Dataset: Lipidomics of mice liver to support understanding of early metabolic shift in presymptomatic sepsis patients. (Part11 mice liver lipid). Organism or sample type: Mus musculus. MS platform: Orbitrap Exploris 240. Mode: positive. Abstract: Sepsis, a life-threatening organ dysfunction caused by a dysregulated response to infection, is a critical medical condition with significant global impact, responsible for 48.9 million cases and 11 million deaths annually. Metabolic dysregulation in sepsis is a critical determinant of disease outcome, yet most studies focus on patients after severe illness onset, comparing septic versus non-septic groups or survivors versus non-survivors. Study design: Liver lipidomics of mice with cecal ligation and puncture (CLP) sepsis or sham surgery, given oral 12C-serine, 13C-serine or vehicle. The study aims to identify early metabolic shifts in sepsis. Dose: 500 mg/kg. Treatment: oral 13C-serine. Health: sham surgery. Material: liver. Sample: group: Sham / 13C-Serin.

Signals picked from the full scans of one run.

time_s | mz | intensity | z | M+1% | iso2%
472 | 821.539 | 3.3e5 | - | - | -
472 | 789.600 | 5.2e5 | - | - | -
472 | 794.567 | 5.1e5 | - | - | -
472 | 770.566 | 3.9e5 | - | - | -
472 | 842.638 | 2.8e5 | - | - | -
472 | 936.524 | 2.6e5 | - | - | -
472 | 331.248 | 2.3e5 | - | - | -
473 | 837.611 | 6.7e5 | - | - | -
473 | 411.770 | 4.7e5 | 2 | 55 | -
473 | 1004.512 | 2.7e5 | - | - | -
473 | 258.098 | 2.2e5 | - | - | -
474 | 430.381 | 5.7e5 | - | - | -
474 | 512.416 | 2.4e5 | - | - | -
474 | 426.343 | 1.9e5 | - | - | -
475 | 969.547 | 2.2e5 | - | - | -
475 | 847.604 | 2.9e5 | - | - | -
476 | 842.522 | 2.2e5 | - | - | -
476 | 717.524 | 1.7e5 | - | - | -
477 | 846.600 | 5.2e5 | - | - | -
479 | 396.332 | 1.4e5 | - | - | -
480 | 889.230 | 8.2e5 | 1 | 69 | -
480 | 948.198 | 7.1e5 | - | - | -
480 | 285.010 | 2.7e5 | - | - | -
480 | 361.366 | 2.3e5 | - | - | -
480 | 1024.341 | 1.6e5 | - | - | -
481 | 945.199 | 1.1e6 | 1 | 93 | -
481 | 299.062 | 5.2e5 | - | - | -
481 | 355.070 | 4.7e5 | - | - | -
481 | 926.113 | 2.9e5 | - | - | -
481 | 925.115 | 2.7e5 | - | - | -
481 | 350.892 | 2.4e5 | - | - | -
481 | 225.043 | 1.9e5 | - | - | -
481 | 925.149 | 8.7e5 | 1 | 92 | 49
481 | 925.173 | 7.1e5 | 1 | 84 | 46
481 | 816.215 | 4.7e5 | 1 | 73 | 47
481 | 811.504 | 3.5e5 | - | - | -
481 | 268.978 | 3.0e5 | - | - | -
481 | 356.070 | 2.4e5 | - | - | -
481 | 788.480 | 2.1e5 | - | - | -
481 | 792.549 | 1.6e5 | - | - | -
481 | 658.511 | 1.5e5 | - | - | -
482 | 965.296 | 9.0e5 | - | - | -
482 | 951.282 | 8.8e5 | - | - | -
482 | 743.175 | 8.3e5 | - | - | -
482 | 925.392 | 8.2e5 | 1 | 94 | 45
482 | 925.367 | 5.7e5 | - | - | -
482 | 359.028 | 5.7e5 | - | - | -
482 | 745.174 | 5.0e5 | 1 | 55 | -
482 | 940.286 | 4.6e5 | 1 | 43 | -
482 | 938.285 | 3.9e5 | 1 | 93 | -
482 | 949.196 | 3.1e5 | 1 | 75 | -
482 | 653.125 | 2.7e5 | - | - | -
482 | 308.026 | 2.4e5 | - | - | -
482 | 833.225 | 2.3e5 | - | - | -
482 | 445.120 | 2.3e5 | - | - | -
482 | 231.071 | 2.3e5 | - | - | -
483 | 947.198 | 9.8e5 | - | - | -
483 | 891.232 | 5.4e5 | 1 | 65 | -
483 | 815.214 | 5.3e5 | - | - | -
483 | 744.553 | 4.2e5 | - | - | -
483 | 794.599 | 3.9e5 | - | - | -
483 | 834.224 | 2.4e5 | - | - | -
483 | 470.369 | 2.0e5 | - | - | -
483 | 231.321 | 1.8e5 | - | - | -
483 | 389.397 | 3.5e5 | - | - | -
483 | 879.282 | 3.4e5 | - | - | -
483 | 878.282 | 3.4e5 | - | - | -
483 | 940.460 | 2.9e5 | - | - | -
483 | 388.254 | 2.1e5 | - | - | -
483 | 950.284 | 2.1e5 | - | - | -
483 | 654.125 | 2.0e5 | - | - | -
483 | 860.616 | 2.0e5 | - | - | -
483 | 231.064 | 1.7e5 | - | - | -
484 | 850.490 | 6.9e5 | - | - | -
484 | 778.538 | 5.7e5 | 1 | 52 | -
484 | 744.176 | 5.2e5 | - | - | -
484 | 934.442 | 2.7e5 | - | - | -
484 | 354.285 | 2.1e5 | - | - | -
484 | 231.570 | 1.7e5 | - | - | -
484 | 387.215 | 1.6e5 | - | - | -
484 | 997.605 | 1.5e5 | - | - | -
485 | 804.488 | 8.9e5 | 1 | 56 | -
485 | 810.503 | 7.4e5 | - | - | -
485 | 872.471 | 6.6e5 | 1 | 49 | 31
485 | 931.219 | 3.8e5 | - | - | -
485 | 835.224 | 2.5e5 | - | - | -
485 | 745.554 | 2.4e5 | - | - | -
485 | 283.175 | 2.1e5 | - | - | -
485 | 227.451 | 1.9e5 | - | - | -
485 | 908.470 | 1.7e5 | - | - | -
485 | 902.454 | 1.7e5 | - | - | -
485 | 432.280 | 1.6e5 | - | - | -
485 | 226.159 | 1.3e5 | - | - | -
485 | 906.606 | 6.9e5 | - | - | -
485 | 839.627 | 6.4e5 | 1 | 59 | -
485 | 785.513 | 3.1e5 | 2 | 77 | -
486 | 236.168 | 3.1e5 | - | - | -
486 | 484.385 | 2.7e5 | - | - | -
486 | 396.332 | 1.6e5 | - | - | -
487 | 995.603 | 2.4e5 | - | - | -
487 | 614.484 | 1.9e5 | - | - | -
487 | 629.552 | 1.7e5 | - | - | -
487 | 826.476 | 1.4e5 | - | - | -
487 | 818.564 | 5.2e5 | 1 | 42 | -
487 | 860.184 | 2.9e5 | 1 | 58 | -
487 | 913.290 | 2.3e5 | - | - | -
487 | 889.580 | 2.1e5 | - | - | -
487 | 603.534 | 1.9e5 | - | - | -
487 | 878.244 | 1.8e5 | - | - | -
487 | 372.244 | 1.8e5 | - | - | -
487 | 828.550 | 1.5e5 | - | - | -
487 | 499.314 | 1.4e5 | - | - | -
487 | 301.147 | 1.4e5 | - | - | -
488 | 791.573 | 6.8e5 | - | - | -
488 | 851.494 | 3.5e5 | - | - | -
488 | 907.610 | 3.2e5 | - | - | -
488 | 543.340 | 1.8e5 | - | - | -
489 | 817.192 | 5.9e5 | 1 | 79 | 79
489 | 796.532 | 2.7e5 | - | - | -
489 | 856.583 | 2.2e5 | - | - | -
489 | 898.274 | 1.9e5 | - | - | -
489 | 891.449 | 1.3e5 | - | - | -
489 | 894.277 | 1.0e6 | 1 | 80 | 59
489 | 832.581 | 8.0e5 | 1 | 52 | -
489 | 482.405 | 2.8e5 | - | - | -
489 | 848.554 | 2.2e5 | - | - | -
489 | 996.607 | 2.1e5 | - | - | -
489 | 840.587 | 1.9e5 | - | - | -
489 | 609.379 | 1.5e5 | - | - | -
489 | 700.427 | 1.3e5 | - | - | -
490 | 371.240 | 7.7e5 | - | - | -
490 | 857.185 | 6.6e5 | 1 | 83 | 94
490 | 873.160 | 6.3e5 | 1 | 62 | 63
490 | 1482.052 | 6.0e5 | 1 | 98 | 61
490 | 754.474 | 5.3e5 | - | - | -
490 | 570.458 | 2.0e5 | - | - | -
490 | 843.581 | 1.9e5 | - | - | -
490 | 1034.680 | 1.4e5 | - | - | -
491 | 897.275 | 5.0e5 | - | - | -
491 | 846.541 | 3.6e5 | 1 | 67 | -
491 | 876.158 | 2.6e5 | - | - | -
491 | 885.258 | 2.2e5 | - | - | -
491 | 864.527 | 1.8e5 | 1 | 74 | 60
491 | 837.613 | 1.8e5 | - | - | -
491 | 802.482 | 1.7e5 | - | - | -
491 | 841.588 | 1.6e5 | - | - | -
491 | 760.489 | 5.1e5 | 1 | 42 | -
491 | 789.609 | 5.0e5 | 1 | 54 | -
491 | 788.557 | 3.5e5 | 1 | 44 | -
491 | 790.447 | 1.9e5 | - | - | -
491 | 745.153 | 1.7e5 | - | - | -
492 | 1432.038 | 6.9e5 | 1 | 77 | 41
492 | 822.458 | 5.3e5 | 1 | 47 | -
492 | 735.497 | 5.2e5 | 1 | 55 | 14
492 | 730.541 | 4.8e5 | 1 | 63 | -
492 | 751.470 | 3.7e5 | 1 | 56 | -
492 | 868.538 | 2.6e5 | 1 | 70 | -
492 | 968.540 | 1.9e5 | 1 | 77 | -
492 | 1165.138 | 1.5e5 | 1 | 87 | -
492 | 852.437 | 1.5e5 | - | - | -
493 | 800.474 | 5.9e5 | 1 | 51 | -
493 | 826.597 | 2.9e5 | 1 | 73 | -
493 | 575.504 | 2.6e5 | 1 | 58 | -
493 | 755.476 | 2.3e5 | - | - | -
493 | 1455.025 | 1.6e5 | - | - | -
493 | 823.598 | 1.3e5 | - | - | -
493 | 792.550 | 8.4e5 | 1 | 68 | 26
493 | 413.801 | 2.9e5 | 2 | 57 | -
493 | 874.555 | 2.6e5 | - | - | -
493 | 875.559 | 2.4e5 | - | - | -
493 | 940.545 | 2.3e5 | 1 | 69 | -
493 | 891.543 | 1.8e5 | - | - | -
493 | 776.465 | 1.5e5 | - | - | -
493 | 694.519 | 1.4e5 | - | - | -
493 | 771.571 | 1.3e5 | - | - | -
494 | 890.444 | 2.2e5 | - | - | -
494 | 884.428 | 1.9e5 | 1 | 61 | -
494 | 785.664 | 1.6e5 | - | - | -
495 | 791.538 | 2.6e5 | - | - | -
495 | 742.197 | 1.9e5 | - | - | -
495 | 818.277 | 1.7e5 | 1 | 66 | 72
495 | 245.100 | 1.6e5 | - | - | -
495 | 776.233 | 7.5e5 | 1 | 66 | 55
495 | 806.263 | 2.5e5 | 1 | 43 | -
495 | 741.194 | 2.4e5 | - | - | -
496 | 804.263 | 2.9e5 | - | - | -
496 | 936.524 | 1.4e5 | - | - | -
496 | 805.265 | 2.7e5 | - | - | -
496 | 770.509 | 2.5e5 | 1 | 66 | -
498 | 770.569 | 2.0e5 | - | - | -
498 | 524.504 | 5.0e5 | 1 | 36 | -
498 | 506.493 | 3.2e5 | 1 | 40 | -
498 | 910.218 | 2.1e5 | - | - | -
498 | 911.217 | 1.9e5 | 1 | 82 | 51
499 | 546.486 | 3.6e5 | 1 | 36 | -
500 | 700.234 | 4.2e5 | 1 | 66 | 51
500 | 918.607 | 2.8e5 | 1 | 50 | 18
500 | 597.593 | 1.5e5 | - | - | -
504 | 792.591 | 4.4e5 | 1 | 54 | -
504 | 800.520 | 1.9e5 | - | - | -
505 | 814.561 | 1.9e5 | 1 | 53 | -
506 | 677.454 | 1.4e5 | 1 | 50 | -
506 | 818.566 | 5.8e5 | 1 | 51 | -
506 | 826.490 | 3.8e5 | 1 | 50 | 17
506 | 848.472 | 3.5e5 | 1 | 52 | 20
506 | 780.489 | 2.6e5 | 1 | 57 | -
506 | 661.480 | 1.7e5 | 1 | 26 | -
507 | 786.503 | 4.3e5 | 1 | 48 | -
507 | 794.562 | 3.5e5 | 1 | 41 | -
507 | 638.270 | 2.9e5 | 1 | 49 | 37
507 | 910.443 | 1.5e5 | 1 | 55 | -
507 | 611.465 | 1.4e5 | 1 | 53 | -
507 | 1484.070 | 1.4e5 | 1 | 79 | 63
507 | 834.543 | 1.3e5 | 1 | 50 | -
508 | 815.630 | 1.7e5 | 1 | 63 | -
508 | 916.458 | 1.4e5 | 1 | 54 | -
508 | 884.471 | 1.3e5 | 1 | 48 | -
510 | 426.809 | 2.3e5 | 2 | 73 | -
510 | 852.612 | 1.5e5 | - | - | -
510 | 774.544 | 5.7e5 | 1 | 50 | 14
510 | 612.535 | 3.1e5 | 1 | 44 | 14
511 | 584.504 | 1.7e5 | 1 | 44 | -
512 | 283.206 | 3.1e5 | 1 | 28 | -
512 | 596.169 | 2.3e5 | 1 | 61 | 38
513 | 282.905 | 3.6e5 | - | - | -
514 | 822.601 | 5.7e5 | 1 | 57 | 19
517 | 779.615 | 1.4e5 | 1 | 48 | -
517 | 232.928 | 1.3e5 | - | - | -
518 | 702.236 | 1.4e5 | - | - | -
519 | 954.154 | 3.1e5 | 1 | 90 | 78
519 | 288.922 | 2.8e5 | - | - | -
519 | 742.575 | 1.5e5 | 1 | 47 | -
519 | 700.234 | 3.0e5 | - | - | -
519 | 1011.217 | 1.3e5 | 1 | 86 | 50
520 | 1010.216 | 1.3e5 | - | - | -
521 | 750.544 | 2.3e5 | - | - | -
521 | 982.184 | 1.9e5 | 1 | 91 | 79
521 | 788.520 | 1.9e5 | 1 | 55 | -
521 | 751.547 | 1.8e5 | - | - | -
523 | 754.539 | 2.3e5 | 1 | 50 | -
523 | 701.235 | 2.0e5 | - | - | -
525 | 711.566 | 1.8e5 | 1 | 48 | -
527 | 768.548 | 4.5e5 | 1 | 44 | -
527 | 350.893 | 2.4e5 | - | - | -
527 | 794.566 | 2.9e5 | 1 | 49 | -
533 | 727.471 | 2.4e5 | 1 | 48 | -
533 | 581.454 | 2.1e5 | - | - | -
534 | 706.541 | 3.2e5 | 1 | 60 | -
535 | 632.525 | 2.7e5 | 1 | 39 | -
535 | 711.496 | 2.6e5 | 1 | 54 | -
535 | 1161.234 | 2.0e5 | 1 | 86 | 58
535 | 1160.233 | 1.3e5 | - | - | -
535 | 653.454 | 2.0e5 | - | - | -
536 | 1105.170 | 5.2e5 | - | - | -
536 | 637.481 | 2.0e5 | - | - | -
536 | 768.491 | 1.6e5 | - | - | -
538 | 1104.171 | 4.4e5 | - | - | -
538 | 1106.170 | 4.1e5 | 1 | 77 | -
538 | 820.622 | 3.7e5 | 1 | 65 | -
539 | 832.582 | 4.7e5 | 1 | 71 | -
539 | 746.509 | 4.6e5 | 1 | 48 | -
539 | 858.088 | 3.3e5 | - | - | -
539 | 800.607 | 2.5e5 | - | - | -
539 | 502.258 | 1.9e5 | - | - | -
539 | 762.476 | 1.7e5 | - | - | -
539 | 338.342 | 1.5e5 | - | - | -
539 | 440.358 | 2.3e5 | - | - | -
539 | 745.551 | 2.1e5 | - | - | -
539 | 350.254 | 2.1e5 | - | - | -
539 | 718.535 | 1.7e5 | - | - | -
539 | 227.451 | 1.7e5 | - | - | -
539 | 225.132 | 1.6e5 | - | - | -
539 | 704.518 | 1.4e5 | - | - | -
540 | 890.081 | 2.8e5 | - | - | -
540 | 1048.510 | 2.4e5 | - | - | -
540 | 903.574 | 2.0e5 | - | - | -
540 | 917.548 | 1.9e5 | - | - | -
541 | 798.601 | 1.4e6 | - | - | -
541 | 1296.878 | 7.7e5 | - | - | -
541 | 436.778 | 7.0e5 | 2 | 66 | -
541 | 853.573 | 6.5e5 | 1 | 76 | -
541 | 954.550 | 3.4e5 | 1 | 80 | -
541 | 501.756 | 3.2e5 | - | - | -
541 | 957.532 | 2.4e5 | - | - | -
541 | 468.389 | 2.3e5 | - | - | -
541 | 208.898 | 2.0e5 | - | - | -
541 | 372.244 | 1.7e5 | - | - | -
541 | 344.228 | 1.5e5 | - | - | -
541 | 924.571 | 1.2e6 | 1 | 58 | 25
541 | 845.590 | 5.3e5 | 2 | 137 | -
541 | 887.569 | 4.7e5 | 2 | 83 | -
541 | 927.252 | 4.3e5 | 1 | 75 | 51
541 | 1046.203 | 3.0e5 | - | - | -
541 | 921.562 | 2.9e5 | 1 | 73 | -
541 | 1262.887 | 2.9e5 | - | - | -
541 | 891.211 | 2.8e5 | - | - | -
541 | 208.647 | 2.8e5 | - | - | -
541 | 796.580 | 2.6e5 | - | - | -
541 | 222.113 | 2.3e5 | - | - | -
541 | 1296.371 | 2.1e5 | - | - | -
541 | 893.212 | 2.1e5 | - | - | -
541 | 572.437 | 1.8e5 | - | - | -
542 | 857.083 | 1.0e6 | - | - | -
542 | 914.539 | 7.0e5 | 1 | 43 | -
542 | 1018.557 | 6.7e5 | 1 | 65 | -
542 | 892.653 | 5.3e5 | 1 | 79 | -
542 | 976.524 | 3.4e5 | - | - | -
542 | 919.055 | 2.7e5 | - | - | -
542 | 970.513 | 2.3e5 | - | - | -
543 | 854.074 | 8.1e5 | 2 | 60 | -
543 | 799.604 | 6.8e5 | - | - | -
543 | 941.559 | 5.0e5 | 1 | 63 | -
543 | 1297.378 | 4.6e5 | 2 | 85 | -
543 | 1068.541 | 2.7e5 | 1 | 63 | -
543 | 940.544 | 2.7e5 | - | - | -
543 | 907.688 | 2.5e5 | - | - | -
543 | 208.904 | 2.3e5 | - | - | -
543 | 955.284 | 2.2e5 | - | - | -
543 | 1055.534 | 2.1e5 | - | - | -
543 | 714.250 | 1.9e5 | - | - | -
543 | 227.448 | 1.8e5 | - | - | -
543 | 837.664 | 1.8e5 | - | - | -
543 | 878.639 | 1.6e5 | - | - | -
543 | 327.201 | 1.4e5 | - | - | -
543 | 990.562 | 8.3e5 | 1 | 57 | 45
543 | 986.539 | 7.0e5 | 1 | 78 | -
543 | 203.086 | 6.6e5 | - | - | -
543 | 208.654 | 4.0e5 | - | - | -
543 | 908.523 | 3.2e5 | - | - | -
543 | 776.520 | 2.5e5 | 1 | 58 | -
543 | 883.553 | 2.1e5 | - | - | -
543 | 902.576 | 1.8e5 | - | - | -
544 | 916.545 | 3.5e5 | - | - | -
544 | 892.214 | 2.8e5 | - | - | -
544 | 1044.202 | 2.5e5 | - | - | -
544 | 274.274 | 2.2e5 | - | - | -
544 | 736.537 | 1.8e5 | - | - | -
544 | 753.552 | 1.7e5 | - | - | -
544 | 232.928 | 1.5e5 | - | - | -
545 | 772.527 | 5.8e5 | 1 | 38 | -
545 | 807.572 | 4.7e5 | - | - | -
545 | 1045.204 | 3.6e5 | - | - | -
545 | 1054.528 | 2.8e5 | - | - | -
545 | 405.786 | 2.8e5 | 2 | 70 | -
545 | 730.538 | 2.7e5 | - | - | -
545 | 556.442 | 2.1e5 | - | - | -
545 | 809.587 | 1.5e5 | - | - | -
545 | 890.531 | 1.5e5 | - | - | -
545 | 882.600 | 2.8e5 | - | - | -
545 | 304.300 | 2.6e5 | - | - | -
545 | 935.539 | 2.3e5 | - | - | -
545 | 331.248 | 1.7e5 | - | - | -
545 | 660.489 | 1.4e5 | - | - | -
546 | 792.553 | 8.3e5 | 1 | 47 | -
547 | 803.557 | 1.5e5 | 2 | 141 | -
547 | 790.537 | 2.5e5 | - | - | -
547 | 976.519 | 1.5e5 | - | - | -
548 | 768.553 | 1.1e6 | 1 | 49 | -
548 | 840.573 | 2.4e5 | - | - | -
548 | 824.540 | 1.6e5 | 1 | 47 | -
549 | 818.523 | 2.4e5 | 1 | 55 | -
550 | 752.553 | 2.1e5 | - | - | -
551 | 518.457 | 5.2e5 | 1 | 35 | -
551 | 637.480 | 1.3e5 | - | - | -
552 | 490.425 | 6.1e5 | 1 | 33 | -
552 | 473.399 | 3.2e5 | 1 | 35 | -
552 | 594.243 | 1.3e5 | - | - | -
552 | 546.488 | 4.7e5 | 1 | 35 | -
552 | 532.473 | 2.4e5 | 1 | 39 | -
553 | 771.609 | 1.6e5 | - | - | -
555 | 581.455 | 2.5e5 | 1 | 49 | -
556 | 770.605 | 3.0e5 | - | - | -
556 | 220.935 | 1.6e5 | - | - | -
558 | 1194.818 | 3.3e5 | 1 | 91 | -
558 | 1215.747 | 2.9e5 | 1 | 85 | 51
558 | 1222.848 | 2.1e5 | 1 | 93 | -
560 | 792.554 | 6.6e5 | 1 | 59 | 33
562 | 832.582 | 3.4e5 | 1 | 63 | -
562 | 258.098 | 2.2e5 | - | - | -
562 | 700.526 | 4.4e5 | - | - | -
562 | 616.464 | 1.7e5 | - | - | -
562 | 227.175 | 1.3e5 | - | - | -
563 | 704.474 | 7.0e5 | 1 | 35 | -
563 | 214.918 | 2.8e5 | - | - | -
563 | 981.518 | 1.9e5 | - | - | -
563 | 712.579 | 1.7e5 | - | - | -
564 | 812.606 | 9.8e5 | 1 | 26 | -
564 | 242.121 | 3.0e5 | - | - | -
564 | 371.101 | 1.9e5 | - | - | -
564 | 880.535 | 5.7e5 | - | - | -
564 | 868.547 | 3.1e5 | - | - | -
564 | 726.540 | 2.2e5 | - | - | -
564 | 540.447 | 1.8e5 | - | - | -
565 | 912.527 | 8.7e5 | 1 | 66 | -
565 | 848.047 | 5.3e5 | - | - | -
565 | 842.527 | 4.8e5 | - | - | -
565 | 819.639 | 4.4e5 | - | - | -
565 | 829.559 | 3.6e5 | - | - | -
565 | 902.514 | 3.1e5 | - | - | -
565 | 809.040 | 2.2e5 | - | - | -
